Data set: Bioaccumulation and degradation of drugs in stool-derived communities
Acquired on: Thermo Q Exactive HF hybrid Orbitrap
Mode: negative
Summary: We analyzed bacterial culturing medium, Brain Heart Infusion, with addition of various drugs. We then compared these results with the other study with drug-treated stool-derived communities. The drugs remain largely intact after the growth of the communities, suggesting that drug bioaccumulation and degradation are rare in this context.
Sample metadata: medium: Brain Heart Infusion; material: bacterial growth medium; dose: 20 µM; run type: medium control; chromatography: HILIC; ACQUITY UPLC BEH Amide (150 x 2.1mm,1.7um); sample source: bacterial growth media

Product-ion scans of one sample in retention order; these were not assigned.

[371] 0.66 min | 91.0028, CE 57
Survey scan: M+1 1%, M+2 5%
mz,RA
51.691,8853
87.186,10000

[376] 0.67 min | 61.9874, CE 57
mz,RA
61.987,10000

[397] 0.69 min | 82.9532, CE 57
mz,RA
52.959,81
66.958,1290
75.998,88
82.953,10000

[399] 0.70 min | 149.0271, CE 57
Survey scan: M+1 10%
mz,RA
54.547,8706
57.293,7251
57.760,7510
74.245,10000

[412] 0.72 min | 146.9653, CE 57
mz,RA
61.987,10000
87.924,456
102.948,904

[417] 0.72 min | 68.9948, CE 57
mz,RA
50.844,326
54.414,289
58.591,319
66.560,292
68.995,10000

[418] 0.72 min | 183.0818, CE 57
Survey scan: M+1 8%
mz,RA
68.994,681
112.985,442
139.051,1118
139.092,9629
183.082,10000

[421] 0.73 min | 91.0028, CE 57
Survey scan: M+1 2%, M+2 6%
mz,RA
52.292,8384
76.920,10000

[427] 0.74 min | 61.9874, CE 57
mz,RA
61.987,10000

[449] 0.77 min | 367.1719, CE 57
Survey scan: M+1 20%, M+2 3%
mz,RA
50.022,1851
108.058,2161
139.092,2517
183.082,10000

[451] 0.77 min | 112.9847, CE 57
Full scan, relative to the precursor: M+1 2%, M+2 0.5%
mz,RA
68.995,10000

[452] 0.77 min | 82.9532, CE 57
mz,RA
66.958,1289
82.953,10000

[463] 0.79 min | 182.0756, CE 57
mz,RA
53.072,518
96.104,600
108.045,1328
120.045,815
138.055,3613
138.085,8130
170.899,588
182.075,10000

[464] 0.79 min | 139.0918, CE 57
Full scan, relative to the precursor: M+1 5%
mz,RA
66.935,1527
109.040,2177
111.008,2362
139.092,10000

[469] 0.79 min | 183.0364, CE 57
mz,RA
139.092,10000

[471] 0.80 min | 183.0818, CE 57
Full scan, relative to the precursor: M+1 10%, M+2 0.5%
mz,RA
139.092,8418
183.082,10000

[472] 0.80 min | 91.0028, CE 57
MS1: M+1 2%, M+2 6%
mz,RA
53.791,7856
57.331,10000
65.012,9614
67.730,8643
87.576,9526

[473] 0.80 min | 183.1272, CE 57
mz,RA
139.092,10000

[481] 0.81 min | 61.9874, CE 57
mz,RA
61.987,10000

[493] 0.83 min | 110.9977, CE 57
mz,RA
84.018,10000
88.029,8029
90.074,8053

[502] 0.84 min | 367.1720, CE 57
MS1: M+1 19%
mz,RA
87.168,6216
94.736,6646
107.851,7017
183.082,10000
272.450,6328

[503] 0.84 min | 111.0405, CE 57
mz,RA
50.373,9113
68.353,9670
96.701,9294
102.838,9843
111.039,10000

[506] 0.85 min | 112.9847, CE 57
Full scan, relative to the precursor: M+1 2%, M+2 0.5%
mz,RA
68.995,10000

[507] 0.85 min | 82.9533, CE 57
mz,RA
66.958,1238
82.953,10000

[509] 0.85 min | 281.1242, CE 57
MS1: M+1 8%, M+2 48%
mz,RA
51.775,7822
60.202,8530
67.963,8169
91.211,7891
96.341,9282
100.598,9253
104.944,10000
115.341,8853
152.800,9087
199.056,8740
199.448,8682

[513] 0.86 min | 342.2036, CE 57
mz,RA
107.035,922
116.071,798
129.103,753
134.046,10000
296.083,576
342.205,2003

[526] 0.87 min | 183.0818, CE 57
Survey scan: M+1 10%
mz,RA
84.014,402
139.092,8091
183.082,10000

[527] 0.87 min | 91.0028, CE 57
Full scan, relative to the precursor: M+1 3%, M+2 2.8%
mz,RA
54.150,8076
57.887,8696
74.985,10000
77.488,9561
81.591,9121
88.063,8691

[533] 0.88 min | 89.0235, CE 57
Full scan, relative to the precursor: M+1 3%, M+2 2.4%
mz,RA
59.013,2389
89.024,10000

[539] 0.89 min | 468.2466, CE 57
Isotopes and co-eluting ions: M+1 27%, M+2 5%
mz,RA
93.336,8628
118.902,7568
133.615,10000
136.056,9224
152.668,8130
196.362,8398
259.469,7529
327.785,8423
331.473,7183

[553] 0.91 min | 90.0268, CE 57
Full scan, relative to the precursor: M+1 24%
mz,RA
72.016,667
90.027,10000

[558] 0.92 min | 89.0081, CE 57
mz,RA
61.909,2550
63.919,2741
71.013,10000
87.008,5509

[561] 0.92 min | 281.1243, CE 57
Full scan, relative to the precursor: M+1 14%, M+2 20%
mz,RA
61.987,10000
69.019,2023
70.906,1809
87.050,1655

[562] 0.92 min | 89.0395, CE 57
mz,RA
63.328,3341
69.445,3575
71.013,10000
76.116,3654
87.008,6140

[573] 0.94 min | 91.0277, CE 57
mz,RA
51.683,613
56.046,626
67.357,670
72.789,671
74.545,589
87.525,652
91.028,10000

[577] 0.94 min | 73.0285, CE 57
mz,RA
56.544,125
73.029,10000

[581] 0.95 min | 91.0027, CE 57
mz,RA
73.164,10000
78.201,9824
83.624,9985

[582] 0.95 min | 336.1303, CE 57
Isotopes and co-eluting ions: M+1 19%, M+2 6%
mz,RA
52.087,1906
73.028,3984
88.802,1941
94.502,1868
117.018,10000
150.659,2086
207.368,1903
267.064,1920

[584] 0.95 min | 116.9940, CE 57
mz,RA
73.029,10000
99.008,1168

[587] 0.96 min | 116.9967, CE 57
mz,RA
73.029,10000
99.008,1021

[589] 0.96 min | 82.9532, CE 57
mz,RA
66.958,1133
82.953,10000

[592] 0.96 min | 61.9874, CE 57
mz,RA
54.781,231
61.987,10000

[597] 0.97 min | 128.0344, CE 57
mz,RA
118.821,842
128.034,10000

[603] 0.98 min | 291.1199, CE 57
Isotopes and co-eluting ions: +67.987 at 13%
mz,RA
79.956,4634
116.995,4238
117.018,10000
159.058,3210
160.053,3445
168.056,3884

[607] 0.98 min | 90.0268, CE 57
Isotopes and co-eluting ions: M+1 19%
mz,RA
69.773,410
71.633,345
88.011,399
90.027,10000

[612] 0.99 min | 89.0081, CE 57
mz,RA
56.440,4231
71.013,10000

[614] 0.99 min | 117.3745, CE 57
mz,RA
73.029,10000
99.008,975

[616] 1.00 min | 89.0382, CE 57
mz,RA
71.013,10000
72.992,1647
87.008,6384

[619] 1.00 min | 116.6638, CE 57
mz,RA
63.840,5596
73.028,10000
90.817,6235
104.938,7500

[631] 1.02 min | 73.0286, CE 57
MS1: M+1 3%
mz,RA
52.965,165
64.761,156
64.955,216
69.228,179
73.029,10000

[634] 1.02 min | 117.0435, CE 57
mz,RA
73.029,10000
99.008,946
